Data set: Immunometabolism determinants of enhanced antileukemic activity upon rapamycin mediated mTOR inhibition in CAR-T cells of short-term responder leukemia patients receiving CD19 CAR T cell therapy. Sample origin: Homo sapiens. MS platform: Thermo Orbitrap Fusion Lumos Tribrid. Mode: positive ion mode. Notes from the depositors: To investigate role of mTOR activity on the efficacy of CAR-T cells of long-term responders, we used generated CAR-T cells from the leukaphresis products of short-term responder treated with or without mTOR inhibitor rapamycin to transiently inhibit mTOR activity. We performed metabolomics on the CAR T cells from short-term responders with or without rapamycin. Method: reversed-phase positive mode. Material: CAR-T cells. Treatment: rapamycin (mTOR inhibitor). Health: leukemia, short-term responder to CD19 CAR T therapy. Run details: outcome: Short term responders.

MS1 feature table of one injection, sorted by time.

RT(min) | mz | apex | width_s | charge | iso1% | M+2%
2.90 | 137.132 | 6.3e5 | 2 | - | - | -
2.92 | 218.139 | 1.8e6 | 6 | 1 | 11 | -
2.94 | 128.019 | 5.7e5 | 3 | - | - | -
2.94 | 139.963 | 3.4e5 | 41 | 1 | 14 | -
2.95 | 135.945 | 7.9e5 | 20 | - | - | -
2.98 | 123.080 | 4.7e5 | 4 | - | - | -
2.99 | 128.019 | 6.1e5 | 3 | - | - | -
3.00 | 114.971 | 4.5e5 | 201 | - | - | -
3.05 | 128.019 | 6.0e5 | 7 | - | - | -
3.09 | 232.980 | 3.5e5 | 6 | - | - | -
3.10 | 118.943 | 4.6e5 | 38 | - | - | -
3.11 | 137.046 | 9.4e5 | 7 | 1 | 5 | -
3.12 | 276.144 | 1.6e6 | 30 | - | - | -
3.14 | 138.986 | 5.4e5 | 98 | - | - | -
3.16 | 123.080 | 4.5e5 | 3 | - | - | -
3.17 | 128.019 | 6.1e5 | 2 | - | - | -
3.19 | 128.951 | 1.2e6 | 29 | - | - | -
3.19 | 102.970 | 3.1e5 | 12 | - | - | -
3.19 | 141.091 | 2.9e5 | 16 | - | - | -
3.21 | 113.964 | 2.0e6 | 4 | - | - | -
3.21 | 130.966 | 7.3e5 | 16 | - | - | -
3.21 | 137.132 | 6.4e5 | 9 | - | - | -
3.31 | 135.945 | 9.8e5 | 17 | - | - | -
3.31 | 118.943 | 5.8e5 | 18 | - | - | -
3.32 | 125.986 | 9.3e5 | 15 | - | - | -
3.32 | 126.136 | 3.0e5 | 124 | - | - | -
3.33 | 110.009 | 4.6e5 | 28 | - | - | -
3.38 | 130.966 | 7.4e5 | 10 | - | - | -
3.38 | 137.987 | 5.3e5 | 20 | - | - | -
3.43 | 116.966 | 1.4e6 | 33 | - | - | -
3.44 | 135.945 | 1.0e6 | 3 | - | - | -
3.45 | 143.959 | 2.8e5 | 57 | - | - | -
3.46 | 125.986 | 9.6e5 | 6 | - | - | -
3.51 | 118.943 | 6.2e5 | 6 | - | - | -
3.51 | 138.986 | 5.0e5 | 12 | - | - | -
3.52 | 116.966 | 1.5e6 | 7 | - | - | -
3.52 | 137.132 | 6.4e5 | 10 | - | - | -
3.52 | 140.982 | 4.2e5 | 41 | 1 | 12 | -
3.52 | 141.091 | 3.2e5 | 10 | - | - | -
3.53 | 135.945 | 1.2e6 | 6 | - | - | -
3.59 | 130.966 | 7.4e5 | 10 | - | - | -
3.59 | 128.019 | 6.4e5 | 34 | - | - | -
3.59 | 137.987 | 5.6e5 | 6 | - | - | -
3.62 | 137.132 | 6.8e5 | 20 | - | - | -
3.62 | 102.970 | 3.8e5 | 10 | - | - | -
3.63 | 125.986 | 9.5e5 | 9 | - | - | -
3.63 | 138.986 | 5.4e5 | 28 | - | - | -
3.64 | 116.966 | 1.6e6 | 7 | - | - | -
3.64 | 130.966 | 6.6e5 | 10 | - | - | -
3.65 | 113.964 | 1.9e6 | 4 | - | - | -
3.65 | 128.951 | 1.0e6 | 18 | - | - | -
3.65 | 137.987 | 5.2e5 | 8 | - | - | -
3.65 | 110.009 | 4.4e5 | 18 | - | - | -
3.65 | 107.950 | 3.0e5 | 76 | - | - | -
3.66 | 118.943 | 6.8e5 | 2 | - | - | -
3.68 | 125.986 | 9.7e5 | 4 | - | - | -
3.72 | 135.945 | 1.2e6 | 11 | - | - | -
3.75 | 128.951 | 9.6e5 | 8 | - | - | -
3.75 | 125.986 | 9.1e5 | 2 | - | - | -
3.78 | 123.080 | 5.3e5 | 45 | - | - | -
3.78 | 102.970 | 3.7e5 | 4 | - | - | -
3.79 | 125.986 | 9.9e5 | 3 | - | - | -
3.80 | 128.019 | 6.4e5 | 7 | - | - | -
3.80 | 107.950 | 3.3e5 | 7 | - | - | -
3.81 | 153.127 | 1.1e6 | 26 | - | - | -
3.83 | 141.091 | 3.2e5 | 48 | - | - | -
3.88 | 128.951 | 9.4e5 | 6 | - | - | -
3.89 | 128.019 | 6.2e5 | 3 | - | - | -
3.91 | 102.970 | 3.5e5 | 2 | - | - | -
3.93 | 137.132 | 6.5e5 | 9 | - | - | -
3.93 | 128.019 | 5.7e5 | 2 | - | - | -
3.95 | 118.943 | 8.5e5 | 17 | - | - | -
3.95 | 107.950 | 3.3e5 | 7 | - | - | -
3.96 | 125.986 | 9.5e5 | 11 | - | - | -
3.97 | 143.997 | 2.9e5 | 144 | - | - | -
3.98 | 128.019 | 6.4e5 | 10 | - | - | -
3.98 | 102.970 | 4.0e5 | 7 | - | - | -
4.00 | 113.060 | 2.9e5 | 54 | - | - | -
4.01 | 125.986 | 9.1e5 | 4 | - | - | -
4.01 | 138.986 | 4.6e5 | 10 | - | - | -
4.02 | 113.964 | 1.9e6 | 5 | - | - | -
4.02 | 107.950 | 3.3e5 | 5 | - | - | -
4.04 | 135.945 | 1.5e6 | 20 | - | - | -
4.05 | 110.009 | 4.1e5 | 31 | - | - | -
4.06 | 113.060 | 3.2e5 | 9 | - | - | -
4.07 | 137.132 | 6.6e5 | 2 | - | - | -
4.07 | 123.080 | 4.7e5 | 3 | - | - | -
4.09 | 137.987 | 5.1e5 | 24 | - | - | -
4.10 | 113.964 | 1.8e6 | 9 | - | - | -
4.10 | 107.950 | 3.7e5 | 6 | - | - | -
4.11 | 143.959 | 3.0e5 | 25 | - | - | -
4.14 | 125.986 | 8.7e5 | 5 | - | - | -
4.20 | 113.964 | 1.6e6 | 4 | - | - | -
4.20 | 137.132 | 7.0e5 | 10 | - | - | -
4.20 | 128.019 | 6.2e5 | 6 | - | - | -
4.27 | 125.986 | 8.8e5 | 5 | 1 | 4 | -
4.27 | 128.019 | 5.7e5 | 9 | - | - | -
4.28 | 123.080 | 4.8e5 | 22 | - | - | -
4.28 | 140.982 | 4.1e5 | 31 | - | - | -
4.29 | 107.950 | 4.1e5 | 9 | - | - | -
4.33 | 137.132 | 6.6e5 | 4 | - | - | -
4.37 | 125.986 | 9.3e5 | 15 | - | - | -
4.41 | 143.959 | 2.9e5 | 9 | - | - | -
4.42 | 137.132 | 7.2e5 | 6 | - | - | -
4.46 | 136.953 | 4.1e5 | 44 | - | - | -
4.46 | 130.008 | 3.0e5 | 17 | - | - | -
4.51 | 128.019 | 5.6e5 | 10 | - | - | -
4.53 | 102.970 | 5.5e5 | 12 | - | - | -
4.54 | 110.009 | 3.6e5 | 20 | - | - | -
4.55 | 128.019 | 5.4e5 | 9 | - | - | -
4.57 | 126.951 | 3.3e5 | 45 | - | - | -
4.59 | 113.964 | 1.9e6 | 21 | - | - | -
4.59 | 159.969 | 1.0e6 | 390 | - | - | -
4.60 | 184.986 | 6.1e5 | 367 | 1 | 7 | -
4.60 | 136.953 | 5.4e5 | 25 | - | - | -
4.61 | 153.127 | 1.1e6 | 48 | - | - | -
4.62 | 107.950 | 4.7e5 | 24 | - | - | -
4.62 | 126.950 | 3.1e5 | 3 | - | - | -
4.63 | 128.951 | 7.9e5 | 13 | - | - | -
4.65 | 140.982 | 3.0e5 | 5 | 1 | 10 | 16
4.67 | 123.080 | 4.9e5 | 3 | - | - | -
4.70 | 137.132 | 7.5e5 | 11 | - | - | -
4.71 | 101.096 | 2.7e5 | 80 | - | - | -
4.72 | 102.970 | 6.4e5 | 12 | - | - | -
4.72 | 107.950 | 5.1e5 | 13 | - | - | -
4.72 | 140.982 | 3.0e5 | 5 | - | - | -
4.73 | 163.940 | 1.9e6 | 62 | - | - | -
4.73 | 123.080 | 4.7e5 | 7 | - | - | -
4.75 | 137.132 | 7.6e5 | 10 | - | - | -
4.75 | 137.987 | 4.1e5 | 12 | - | - | -
4.77 | 128.019 | 5.3e5 | 7 | - | - | -
4.79 | 102.970 | 6.2e5 | 6 | - | - | -
4.80 | 389.112 | 7.0e5 | 437 | - | - | -
4.84 | 128.951 | 7.0e5 | 30 | - | - | -
4.84 | 128.019 | 5.8e5 | 4 | - | - | -
4.85 | 113.964 | 1.5e6 | 11 | - | - | -
4.85 | 102.970 | 7.4e5 | 7 | - | - | -
4.87 | 163.940 | 2.0e6 | 10 | - | - | -
4.92 | 137.132 | 6.9e5 | 2 | - | - | -
4.92 | 123.080 | 5.1e5 | 25 | - | - | -
4.94 | 136.953 | 4.8e5 | 6 | - | - | -
4.97 | 135.117 | 2.7e5 | 334 | - | - | -
4.99 | 118.086 | 1.4e6 | 9 | - | - | -
4.99 | 204.928 | 3.2e5 | 122 | - | - | -
4.99 | 140.982 | 2.8e5 | 6 | 1 | 19 | -
5.00 | 137.132 | 7.3e5 | 4 | - | - | -
5.00 | 128.019 | 5.1e5 | 10 | - | - | -
5.02 | 110.009 | 3.6e5 | 19 | - | - | -
5.03 | 194.944 | 3.1e5 | 81 | - | - | -
5.04 | 137.132 | 7.3e5 | 23 | - | - | -
5.04 | 137.987 | 4.5e5 | 54 | - | - | -
5.05 | 102.970 | 7.0e5 | 7 | - | - | -
5.06 | 104.058 | 2.9e5 | 3 | - | - | -
5.08 | 113.964 | 1.4e6 | 13 | - | - | -
5.08 | 122.087 | 1.1e6 | 2 | - | - | -
5.08 | 125.986 | 9.1e5 | 54 | - | - | -
5.08 | 128.019 | 4.6e5 | 4 | - | - | -
5.11 | 102.970 | 7.7e5 | 19 | - | - | -
5.12 | 104.058 | 9.6e5 | 4 | - | - | -
5.14 | 115.970 | 2.7e5 | 18 | - | - | -
5.17 | 145.930 | 2.7e5 | 23 | - | - | -
5.19 | 168.086 | 1.2e6 | 4 | - | - | -
5.21 | 118.943 | 1.7e6 | 9 | - | - | -
5.23 | 128.019 | 5.6e5 | 20 | - | - | -
5.23 | 107.950 | 4.5e5 | 7 | - | - | -
5.23 | 141.091 | 3.3e5 | 113 | - | - | -
5.23 | 121.076 | 2.9e5 | 8 | - | - | -
5.23 | 155.107 | 2.8e5 | 156 | - | - | -
5.24 | 108.052 | 1.2e6 | 4 | - | - | -
5.24 | 245.230 | 1.0e6 | 220 | - | - | -
5.24 | 183.085 | 3.8e5 | 11 | - | - | -
5.24 | 211.080 | 3.6e5 | 9 | - | - | -
5.25 | 267.014 | 6.1e5 | 10 | - | - | -
5.25 | 251.042 | 5.4e5 | 9 | - | - | -
5.26 | 120.076 | 1.0e6 | 10 | - | - | -
5.26 | 149.079 | 5.9e5 | 7 | - | - | -
5.26 | 387.091 | 4.0e5 | 8 | - | - | -
5.26 | 149.611 | 3.9e5 | 4 | - | - | -
5.26 | 169.434 | 3.7e5 | 8 | - | - | -
5.26 | 543.171 | 3.5e5 | 7 | - | - | -
5.26 | 374.082 | 2.9e5 | 15 | - | - | -
5.27 | 333.172 | 1.5e6 | 7 | 1 | 17 | -
5.27 | 211.054 | 7.3e5 | 11 | - | - | -
5.27 | 205.046 | 4.0e5 | 8 | - | - | -
5.27 | 355.154 | 3.6e5 | 6 | - | - | -
5.27 | 265.038 | 3.4e5 | 10 | - | - | -
5.27 | 164.793 | 3.4e5 | 7 | - | - | -
5.28 | 119.069 | 1.2e6 | 9 | - | - | -
5.28 | 552.166 | 5.7e5 | 5 | 1 | 51 | -
5.28 | 395.099 | 4.0e5 | 9 | - | - | -
5.29 | 537.201 | 4.1e5 | 8 | - | - | -
5.29 | 574.147 | 3.5e5 | 10 | - | - | -
5.30 | 121.094 | 5.5e5 | 7 | - | - | -
5.30 | 166.793 | 3.0e5 | 10 | - | - | -
5.31 | 113.964 | 1.4e6 | 11 | - | - | -
5.31 | 167.108 | 8.0e5 | 8 | - | - | -
5.31 | 121.096 | 4.3e5 | 5 | - | - | -
5.32 | 110.009 | 4.7e5 | 18 | - | - | -
5.32 | 167.069 | 3.9e5 | 6 | - | - | -
5.32 | 139.075 | 3.4e5 | 125 | - | - | -
5.33 | 121.077 | 4.3e5 | 2 | - | - | -
5.34 | 118.943 | 1.7e6 | 6 | - | - | -
5.34 | 167.072 | 2.8e5 | 3 | - | - | -
5.35 | 186.981 | 2.7e5 | 354 | - | - | -
5.40 | 113.964 | 1.3e6 | 4 | - | - | -
5.40 | 107.950 | 5.7e5 | 9 | - | - | -
5.40 | 227.219 | 3.1e5 | 218 | - | - | -
5.40 | 101.096 | 2.9e5 | 23 | - | - | -
5.41 | 136.953 | 4.9e5 | 28 | - | - | -
5.43 | 137.132 | 7.0e5 | 2 | - | - | -
5.44 | 122.087 | 1.6e6 | 4 | - | - | -
5.45 | 113.964 | 1.3e6 | 16 | - | - | -
5.46 | 137.132 | 7.3e5 | 3 | - | - | -
5.46 | 123.080 | 4.6e5 | 15 | - | - | -
5.46 | 126.951 | 4.0e5 | 55 | - | - | -
5.46 | 140.982 | 3.1e5 | 3 | - | - | -
5.46 | 409.109 | 2.7e5 | 14 | 1 | 27 | -
5.49 | 115.970 | 2.8e5 | 6 | - | - | -
5.52 | 125.986 | 9.0e5 | 18 | - | - | -
5.52 | 128.951 | 7.4e5 | 140 | - | - | -
5.52 | 137.132 | 7.2e5 | 4 | - | - | -
5.52 | 140.982 | 2.9e5 | 5 | - | - | -
5.53 | 128.019 | 4.6e5 | 10 | - | - | -
5.54 | 102.970 | 6.7e5 | 4 | - | - | -
5.55 | 107.950 | 5.7e5 | 8 | - | - | -
5.56 | 115.970 | 2.7e5 | 8 | - | - | -
5.59 | 102.970 | 6.9e5 | 5 | - | - | -
5.61 | 137.132 | 7.4e5 | 3 | - | - | -
5.64 | 140.982 | 3.1e5 | 9 | 1 | 13 | -
5.66 | 137.132 | 6.9e5 | 2 | - | - | -
5.66 | 200.972 | 4.7e5 | 426 | - | - | -
5.69 | 113.964 | 1.4e6 | 17 | - | - | -
5.69 | 102.970 | 7.6e5 | 5 | - | - | -
5.69 | 110.009 | 3.2e5 | 35 | - | - | -
5.71 | 137.132 | 7.8e5 | 3 | - | - | -
5.72 | 118.086 | 1.8e6 | 74 | - | - | -
5.72 | 123.080 | 4.8e5 | 23 | - | - | -
5.74 | 102.970 | 7.0e5 | 2 | - | - | -
5.74 | 140.982 | 3.0e5 | 4 | - | - | -
5.76 | 137.132 | 7.2e5 | 3 | - | - | -
5.77 | 115.970 | 2.8e5 | 4 | - | - | -
5.79 | 102.970 | 8.1e5 | 4 | - | - | -
5.79 | 107.950 | 5.4e5 | 9 | - | - | -
5.80 | 143.997 | 3.0e5 | 121 | - | - | -
5.81 | 137.132 | 6.9e5 | 3 | - | - | -
5.83 | 140.982 | 3.5e5 | 5 | 1 | 15 | -
5.85 | 102.970 | 7.6e5 | 4 | - | - | -
5.90 | 128.019 | 4.8e5 | 7 | - | - | -
5.93 | 125.986 | 8.7e5 | 36 | - | - | -
5.94 | 107.950 | 5.8e5 | 10 | - | - | -
5.95 | 143.959 | 3.6e5 | 35 | - | - | -
6.00 | 102.970 | 7.8e5 | 12 | - | - | -
6.00 | 121.084 | 4.0e5 | 27 | - | - | -
6.01 | 128.019 | 4.5e5 | 6 | - | - | -
6.01 | 115.970 | 2.7e5 | 6 | - | - | -
6.06 | 137.132 | 7.4e5 | 8 | - | - | -
6.06 | 140.982 | 3.1e5 | 21 | - | - | -
6.07 | 113.964 | 1.3e6 | 9 | - | - | -
6.09 | 311.132 | 2.7e5 | 12 | 1 | 20 | -
6.10 | 102.970 | 7.6e5 | 6 | - | - | -
6.11 | 329.142 | 8.3e5 | 14 | - | - | -
6.11 | 128.019 | 4.1e5 | 6 | - | - | -
6.17 | 128.019 | 4.3e5 | 3 | - | - | -
6.18 | 113.964 | 1.4e6 | 44 | - | - | -
6.18 | 107.950 | 5.5e5 | 6 | - | - | -
6.20 | 102.970 | 7.7e5 | 3 | - | - | -
6.21 | 137.132 | 7.4e5 | 12 | - | - | -
6.23 | 115.970 | 2.8e5 | 8 | - | - | -
6.24 | 140.982 | 3.1e5 | 5 | - | - | -
6.25 | 102.970 | 7.5e5 | 5 | - | - | -
6.27 | 181.951 | 2.7e5 | 202 | - | - | -
6.31 | 115.970 | 3.1e5 | 4 | - | - | -
6.33 | 140.982 | 2.8e5 | 3 | - | - | -
6.34 | 128.019 | 4.3e5 | 10 | - | - | -
6.36 | 140.982 | 2.9e5 | 4 | 1 | 16 | -
6.37 | 125.986 | 8.3e5 | 4 | - | - | -
6.37 | 107.950 | 5.9e5 | 12 | - | - | -
6.38 | 137.132 | 7.8e5 | 14 | - | - | -
6.38 | 151.097 | 3.4e5 | 430 | - | - | -
6.41 | 128.019 | 5.2e5 | 4 | - | - | -
6.48 | 300.062 | 2.9e5 | 153 | - | - | -
6.49 | 125.986 | 9.2e5 | 3 | - | - | -
6.49 | 102.970 | 8.1e5 | 12 | - | - | -
6.50 | 107.950 | 5.6e5 | 6 | - | - | -
6.50 | 123.080 | 4.6e5 | 30 | - | - | -
6.50 | 128.019 | 4.3e5 | 9 | - | - | -
6.50 | 115.970 | 3.1e5 | 4 | - | - | -
6.50 | 161.970 | 2.7e5 | 295 | - | - | -
6.51 | 137.987 | 4.0e5 | 72 | - | - | -
6.51 | 140.982 | 3.0e5 | 6 | - | - | -
6.56 | 126.951 | 4.6e5 | 78 | - | - | -
6.57 | 149.045 | 3.8e5 | 376 | - | - | -
6.57 | 140.982 | 3.0e5 | 2 | - | - | -
6.62 | 128.019 | 4.5e5 | 4 | - | - | -
6.65 | 115.970 | 2.9e5 | 14 | - | - | -
6.66 | 140.982 | 2.9e5 | 5 | - | - | -
6.68 | 137.132 | 7.2e5 | 9 | - | - | -
6.68 | 107.950 | 6.3e5 | 15 | - | - | -
6.68 | 128.019 | 4.5e5 | 6 | - | - | -
6.72 | 102.970 | 7.9e5 | 15 | - | - | -
6.72 | 143.959 | 3.6e5 | 27 | - | - | -
6.75 | 140.982 | 3.1e5 | 6 | - | - | -
6.76 | 358.067 | 3.4e5 | 171 | - | - | -
6.77 | 137.132 | 7.2e5 | 4 | - | - | -
6.78 | 125.986 | 8.2e5 | 21 | - | - | -
6.78 | 140.982 | 2.9e5 | 6 | - | - | -
6.79 | 102.970 | 8.0e5 | 4 | - | - | -
6.79 | 139.075 | 2.7e5 | 28 | - | - | -
6.81 | 213.923 | 7.0e5 | 153 | - | - | -
6.83 | 153.956 | 4.1e5 | 158 | - | - | -
6.84 | 107.950 | 5.8e5 | 9 | - | - | -
6.84 | 115.970 | 3.2e5 | 10 | - | - | -
6.87 | 123.080 | 4.5e5 | 29 | - | - | -
6.90 | 126.950 | 4.2e5 | 4 | - | - | -
6.91 | 137.132 | 8.0e5 | 8 | - | - | -
6.95 | 102.970 | 8.3e5 | 14 | - | - | -
6.95 | 128.019 | 4.2e5 | 6 | - | - | -
6.95 | 129.127 | 3.1e5 | 354 | - | - | -
6.96 | 107.950 | 5.4e5 | 9 | - | - | -
6.96 | 126.950 | 4.2e5 | 2 | - | - | -
6.96 | 204.928 | 3.8e5 | 174 | - | - | -
6.98 | 113.964 | 1.2e6 | 19 | - | - | -
6.98 | 143.959 | 3.6e5 | 7 | - | - | -
6.99 | 140.982 | 3.1e5 | 19 | - | - | -
7.02 | 137.132 | 7.8e5 | 6 | - | - | -
7.02 | 298.083 | 5.9e5 | 160 | - | - | -
7.02 | 101.096 | 3.5e5 | 83 | - | - | -
7.02 | 371.129 | 2.9e5 | 157 | 1 | 26 | -
7.03 | 153.127 | 1.3e6 | 226 | - | - | -
7.05 | 125.986 | 7.7e5 | 7 | - | - | -
7.06 | 118.086 | 1.5e6 | 29 | - | - | -
7.06 | 225.061 | 5.8e5 | 218 | - | - | -
7.06 | 164.948 | 3.9e5 | 152 | - | - | -
7.07 | 128.019 | 3.7e5 | 2 | - | - | -
7.08 | 137.132 | 8.0e5 | 4 | - | - | -
7.09 | 129.127 | 3.3e5 | 25 | - | - | -
7.12 | 115.970 | 3.0e5 | 10 | - | - | -
7.13 | 285.010 | 2.7e5 | 159 | - | - | -
7.15 | 125.986 | 7.9e5 | 3 | - | - | -
7.15 | 137.987 | 4.2e5 | 27 | - | - | -
7.15 | 146.938 | 4.0e5 | 147 | - | - | -
7.15 | 117.935 | 3.1e5 | 223 | - | - | -
7.17 | 107.950 | 5.9e5 | 3 | - | - | -
7.18 | 118.086 | 1.5e6 | 7 | - | - | -
7.18 | 136.953 | 6.1e5 | 138 | - | - | -
7.21 | 125.986 | 7.5e5 | 8 | - | - | -
7.21 | 140.982 | 2.7e5 | 2 | - | - | -
7.22 | 143.959 | 3.7e5 | 31 | - | - | -
7.23 | 137.132 | 7.8e5 | 5 | - | - | -
7.23 | 141.091 | 3.0e5 | 196 | - | - | -
7.24 | 299.062 | 1.3e6 | 276 | - | - | -
7.24 | 225.043 | 6.4e5 | 205 | - | - | -
7.24 | 268.978 | 2.7e5 | 146 | - | - | -
7.25 | 373.081 | 6.6e5 | 253 | - | - | -
7.25 | 375.095 | 4.7e5 | 160 | - | - | -
7.27 | 113.964 | 1.2e6 | 15 | - | - | -
7.27 | 126.951 | 5.0e5 | 47 | - | - | -
7.27 | 115.970 | 3.4e5 | 16 | - | - | -
7.27 | 101.096 | 3.1e5 | 12 | - | - | -
7.27 | 227.022 | 3.1e5 | 218 | - | - | -
7.27 | 283.030 | 2.8e5 | 160 | - | - | -
7.29 | 148.977 | 2.9e5 | 223 | - | - | -
7.31 | 118.086 | 1.4e6 | 7 | - | - | -
7.31 | 123.080 | 4.3e5 | 21 | - | - | -
7.32 | 137.132 | 7.9e5 | 6 | - | - | -
7.33 | 144.961 | 1.1e6 | 220 | - | - | -
7.34 | 117.966 | 2.8e5 | 121 | - | - | -
7.36 | 299.080 | 4.4e5 | 147 | - | - | -
7.36 | 194.944 | 4.2e5 | 158 | - | - | -
7.37 | 281.051 | 6.6e5 | 277 | - | - | -
7.37 | 140.982 | 3.2e5 | 9 | - | - | -
7.37 | 101.096 | 3.0e5 | 5 | - | - | -
7.40 | 125.986 | 7.9e5 | 3 | - | - | -
7.41 | 102.970 | 7.8e5 | 4 | - | - | -
7.41 | 137.132 | 7.7e5 | 7 | - | - | -
7.42 | 293.122 | 7.8e5 | 30 | 1 | 17 | -
7.42 | 265.126 | 4.1e5 | 33 | - | - | -
7.43 | 107.950 | 5.4e5 | 4 | - | - | -
7.45 | 351.124 | 8.4e5 | 33 | - | - | -
7.45 | 310.129 | 4.4e5 | 31 | - | - | -
7.47 | 224.063 | 8.0e5 | 157 | 1 | 10 | -
7.47 | 328.139 | 7.4e5 | 32 | - | - | -
7.48 | 101.096 | 3.3e5 | 22 | - | - | -
7.49 | 140.982 | 2.9e5 | 4 | - | - | -
7.51 | 125.986 | 7.3e5 | 3 | - | - | -
7.51 | 313.137 | 3.7e5 | 30 | - | - | -
7.53 | 102.970 | 7.2e5 | 5 | - | - | -
7.53 | 107.950 | 5.4e5 | 4 | - | - | -
7.54 | 149.045 | 3.5e5 | 62 | - | - | -
7.55 | 118.086 | 1.6e6 | 50 | - | - | -
7.55 | 113.964 | 1.2e6 | 10 | 1 | 4 | 26
7.56 | 125.986 | 9.2e5 | 4 | - | - | -
7.56 | 140.982 | 3.1e5 | 2 | - | - | -
7.58 | 123.080 | 4.4e5 | 13 | - | - | -
7.58 | 143.959 | 3.3e5 | 33 | - | - | -
7.59 | 102.970 | 7.5e5 | 9 | - | - | -
7.59 | 140.982 | 3.3e5 | 5 | 1 | 18 | -
7.59 | 143.997 | 2.9e5 | 103 | - | - | -
7.61 | 137.132 | 6.7e5 | 4 | - | - | -
7.63 | 128.019 | 5.2e5 | 10 | - | - | -
